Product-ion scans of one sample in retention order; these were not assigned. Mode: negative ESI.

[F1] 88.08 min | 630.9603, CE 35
#Product m/z  Abundance
279.142  33
280.280  34
281.018  70
331.076  99
381.025  95
431.118  51
563.221  100
568.437  33
601.308  34
613.384  40

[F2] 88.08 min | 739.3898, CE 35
#Product m/z  Abundance
461.215  7
693.326  100
694.087  3
721.153  4
721.782  5

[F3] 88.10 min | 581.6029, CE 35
#Product m/z  Abundance
281.213  3
331.075  6
348.428  9
366.374  14
381.046  6
477.231  4
535.071  6
537.310  8
563.300  100

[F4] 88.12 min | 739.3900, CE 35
#Product m/z  Abundance
279.311  4
410.378  3
491.797  3
523.758  5
694.368  100
721.785  7
723.411  3

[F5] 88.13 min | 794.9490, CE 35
#Product m/z  Abundance
731.071  100
748.384  12

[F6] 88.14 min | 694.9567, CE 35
#Product m/z  Abundance
225.934  4
249.263  5
443.268  5
461.226  9
462.259  18
537.481  6
630.960  100
650.898  4
676.512  4
677.321  5

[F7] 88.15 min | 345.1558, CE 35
#Product m/z  Abundance
161.020  59
183.095  100
285.283  11
297.948  12
299.924  9
301.222  54
303.261  15
325.262  9
326.336  17
327.185  100

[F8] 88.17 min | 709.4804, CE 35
#Product m/z  Abundance
279.204  100
280.247  33
447.386  13
448.404  5

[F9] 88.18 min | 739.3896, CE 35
#Product m/z  Abundance
249.219  6
279.281  9
461.267  5
462.370  3
543.394  4
640.479  3
694.375  100

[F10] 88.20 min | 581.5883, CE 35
#Product m/z  Abundance
281.059  10
331.043  12
381.087  6
505.164  7
519.582  5
521.098  10
535.126  8
547.603  10
563.297  100
563.935  9

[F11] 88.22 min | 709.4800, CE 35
#Product m/z  Abundance
279.246  100
280.339  36
429.177  4
447.289  11
448.217  7

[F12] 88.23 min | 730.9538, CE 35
#Product m/z  Abundance
268.935  73
280.996  100
331.096  39
431.269  37
530.962  70
666.626  51
684.527  87
688.680  48
712.333  61
715.378  35

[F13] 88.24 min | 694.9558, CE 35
#Product m/z  Abundance
224.932  3
443.288  3
444.443  5
461.266  17
462.318  12
630.979  100

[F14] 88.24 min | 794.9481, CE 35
#Product m/z  Abundance
730.979  100
748.427  11
775.064  3
776.692  4

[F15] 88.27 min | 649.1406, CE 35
#Product m/z  Abundance
379.013  5
439.125  6
587.569  6
594.408  7
603.800  5
605.127  100
605.832  5
613.250  7
630.524  5
631.548  10

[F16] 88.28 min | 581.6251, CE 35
#Product m/z  Abundance
219.052  14
280.920  25
331.176  23
381.112  10
517.192  9
519.171  8
521.194  9
535.344  21
537.582  29
563.389  100

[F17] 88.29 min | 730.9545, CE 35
#Product m/z  Abundance
331.105  90
381.188  100
431.077  24
481.164  37
531.175  28
564.401  30
650.490  25
652.525  40
684.440  47
714.249  95

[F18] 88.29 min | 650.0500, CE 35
#Product m/z  Abundance
499.286  32
573.484  38
585.916  29
587.853  34
588.966  77
591.481  30
605.164  55
606.071  100
614.432  34
631.547  55

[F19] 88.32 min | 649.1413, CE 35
#Product m/z  Abundance
353.271  7
373.253  6
547.292  5
575.072  6
576.988  6
589.133  8
605.218  100
613.167  5
630.995  17
631.871  7

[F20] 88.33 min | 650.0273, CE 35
#Product m/z  Abundance
485.152  25
587.741  51
589.488  25
590.466  24
591.353  20
603.777  53
605.515  61
606.287  60
629.782  22
631.528  100

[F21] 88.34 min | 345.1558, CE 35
#Product m/z  Abundance
159.157  10
161.054  38
183.115  83
281.050  9
287.294  10
301.044  24
313.103  9
326.679  33
327.301  100
328.058  8

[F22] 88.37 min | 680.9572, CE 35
#Product m/z  Abundance
280.895  22
449.083  23
480.976  36
505.159  24
593.479  33
617.250  19
635.206  19
636.244  100
637.423  41
662.479  19

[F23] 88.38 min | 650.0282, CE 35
#Product m/z  Abundance
378.351  16
588.314  25
589.510  62
600.398  16
605.251  28
606.213  100
621.821  18
629.921  16
631.344  27
632.485  61

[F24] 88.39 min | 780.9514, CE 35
#Product m/z  Abundance
281.074  36
465.389  40
468.853  26
481.007  85
530.806  24
649.465  31
734.517  100
735.517  27
762.064  34
763.007  33

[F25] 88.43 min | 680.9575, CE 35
#Product m/z  Abundance
281.050  100
331.098  48
381.013  77
481.291  37
577.452  37
605.198  39
618.357  52
622.371  43
635.515  63
636.413  76

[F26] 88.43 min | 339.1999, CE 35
#Product m/z  Abundance
169.964  6
182.919  100
183.992  11
212.089  4
267.249  7
275.320  6
295.259  40
311.239  11
321.203  18
323.263  4

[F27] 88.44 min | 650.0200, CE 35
#Product m/z  Abundance
363.389  25
521.437  25
533.565  28
578.450  31
581.823  33
587.630  72
605.301  71
606.181  99
612.885  66
631.453  100

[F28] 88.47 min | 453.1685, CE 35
#Product m/z  Abundance
175.027  100
255.254  15
311.242  10
355.190  44
381.287  10
399.142  14
407.279  43
409.438  13
417.096  16
435.225  43

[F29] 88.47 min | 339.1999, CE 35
#Product m/z  Abundance
183.002  100
184.056  14
197.115  3
225.032  4
239.052  5
253.237  5
267.142  10
295.232  48
311.238  17
321.304  26

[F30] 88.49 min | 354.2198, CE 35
#Product m/z  Abundance
149.018  63
198.227  9
203.094  100
308.344  17
309.351  10
310.183  23
311.259  17
336.127  30
337.136  13
340.344  15

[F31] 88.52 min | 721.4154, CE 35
#Product m/z  Abundance
291.275  7
391.170  4
467.439  5
483.537  13
485.123  19
526.917  4
653.161  5
675.029  4
677.384  5
703.439  100

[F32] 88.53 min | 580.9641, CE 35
#Product m/z  Abundance
281.163  54
330.929  29
381.033  44
493.416  21
535.036  28
536.457  27
537.279  19
545.433  19
562.270  100
563.415  40

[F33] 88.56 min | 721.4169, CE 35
#Product m/z  Abundance
291.309  10
467.567  8
483.344  10
484.485  15
485.528  21
509.212  5
559.411  6
677.433  9
702.995  32
703.656  100

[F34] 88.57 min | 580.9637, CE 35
#Product m/z  Abundance
281.087  87
295.118  19
381.076  43
407.330  20
512.430  32
521.247  26
535.694  31
537.106  56
562.344  89
563.382  100

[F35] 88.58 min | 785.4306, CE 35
#Product m/z  Abundance
285.243  37
289.250  33
454.132  100
455.174  68
471.253  36
532.477  50
661.101  44
698.362  44
726.118  48
767.325  68

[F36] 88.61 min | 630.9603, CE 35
#Product m/z  Abundance
218.976  21
280.997  100
319.227  24
331.122  31
380.957  93
431.089  24
584.236  32
594.515  20
602.458  22
613.547  20

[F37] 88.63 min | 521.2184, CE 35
#Product m/z  Abundance
176.029  57
191.091  65
209.046  36
235.104  100
270.210  32
285.181  74
476.422  36
477.365  41
502.432  49
503.456  70

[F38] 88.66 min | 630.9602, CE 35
#Product m/z  Abundance
199.232  28
219.053  32
280.300  32
281.037  100
331.051  84
368.973  31
381.077  81
563.348  59
584.344  28
612.645  28

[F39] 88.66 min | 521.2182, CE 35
#Product m/z  Abundance
191.063  42
209.182  38
235.064  100
270.193  20
284.159  38
285.236  80
433.346  51
477.416  45
502.411  77
503.346  54

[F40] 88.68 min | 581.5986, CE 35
#Product m/z  Abundance
269.115  15
318.945  18
330.954  37
481.368  20
495.531  19
521.769  15
537.410  50
561.276  23
563.233  100
563.941  17

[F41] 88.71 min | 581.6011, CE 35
#Product m/z  Abundance
280.968  27
331.007  59
381.199  13
519.435  26
520.307  13
521.376  19
535.308  27
537.429  38
545.197  43
563.491  100

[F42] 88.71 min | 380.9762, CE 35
#Product m/z  Abundance
118.849  17
231.189  16
267.327  15
269.272  17
324.342  16
331.395  21
335.129  21
336.684  29
345.396  31
363.299  100

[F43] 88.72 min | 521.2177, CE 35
#Product m/z  Abundance
235.050  46
236.122  51
284.198  27
285.256  23
286.140  24
476.268  39
477.584  48
478.349  39
503.433  100
504.309  39

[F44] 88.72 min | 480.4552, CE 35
#Product m/z  Abundance
168.892  36
281.144  100
329.051  36
331.074  74
382.420  42
434.080  43
444.357  34
462.342  76
463.335  81
464.246  78

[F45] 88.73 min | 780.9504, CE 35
#Product m/z  Abundance
331.258  21
431.370  35
480.811  53
617.450  34
649.394  22
684.686  38
719.327  32
720.771  40
762.487  100
763.255  70

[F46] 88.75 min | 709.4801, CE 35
#Product m/z  Abundance
279.209  100
280.329  37
447.206  11

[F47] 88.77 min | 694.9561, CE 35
#Product m/z  Abundance
631.046  100
658.425  4
676.431  4

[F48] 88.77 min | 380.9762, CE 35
#Product m/z  Abundance
118.997  19
317.298  11
321.180  20
335.336  34
336.322  10
337.371  100
353.385  10
362.423  44
363.271  82
365.356  9

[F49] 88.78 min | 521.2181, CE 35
#Product m/z  Abundance
191.187  32
235.135  47
236.082  53
285.232  43
286.164  38
459.666  31
476.337  40
477.682  53
503.393  100
504.349  93

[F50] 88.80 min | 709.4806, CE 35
#Product m/z  Abundance
279.220  100
447.297  12
448.271  6

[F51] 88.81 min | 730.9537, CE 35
#Product m/z  Abundance
280.992  75
312.185  61
531.898  36
553.177  55
643.900  42
652.126  100
687.591  69
695.799  51
712.469  48
713.337  79

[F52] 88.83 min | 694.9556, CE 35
#Product m/z  Abundance
461.371  3
463.365  8
631.032  100
676.454  3
677.490  6

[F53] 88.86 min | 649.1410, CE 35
#Product m/z  Abundance
537.352  3
588.352  4
603.532  5
605.167  100
612.851  5
630.439  9
631.603  11

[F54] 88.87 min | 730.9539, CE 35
#Product m/z  Abundance
281.015  100
331.140  62
341.221  45
431.023  54
536.855  51
652.343  50
673.786  39
684.553  72
687.022  39
713.502  60

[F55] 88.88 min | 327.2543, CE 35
#Product m/z  Abundance
309.279  100

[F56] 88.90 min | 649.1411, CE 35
#Product m/z  Abundance
281.100  5
585.142  4
588.354  9
590.503  6
603.720  6
605.247  100
607.756  5
629.105  7
630.855  5
631.476  9

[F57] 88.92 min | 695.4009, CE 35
#Product m/z  Abundance
249.071  8
463.229  8
631.049  100

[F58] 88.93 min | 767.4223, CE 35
#Product m/z  Abundance
524.081  25
537.318  17
587.099  15
709.467  27
720.663  20
723.277  100
724.562  23
731.299  16
731.902  18
749.618  31

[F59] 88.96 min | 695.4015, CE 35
#Product m/z  Abundance
249.273  4
445.136  4
463.228  12
631.035  100
651.517  3
677.378  4

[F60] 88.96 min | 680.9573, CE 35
#Product m/z  Abundance
277.299  96
280.984  61
403.039  52
592.787  42
622.432  30
636.393  100
641.168  38
648.839  31
662.301  64
663.427  35

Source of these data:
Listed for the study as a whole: Petroselinum crispum, blank sample
MS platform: LTQ-FT (Thermo Fisher Scientific)
Sample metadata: tissue: shoot; treatment: greenhouse grown; organism: Petroselinum crispum; cultivar: Paramount
Dataset: LC-MS analysis of parsley
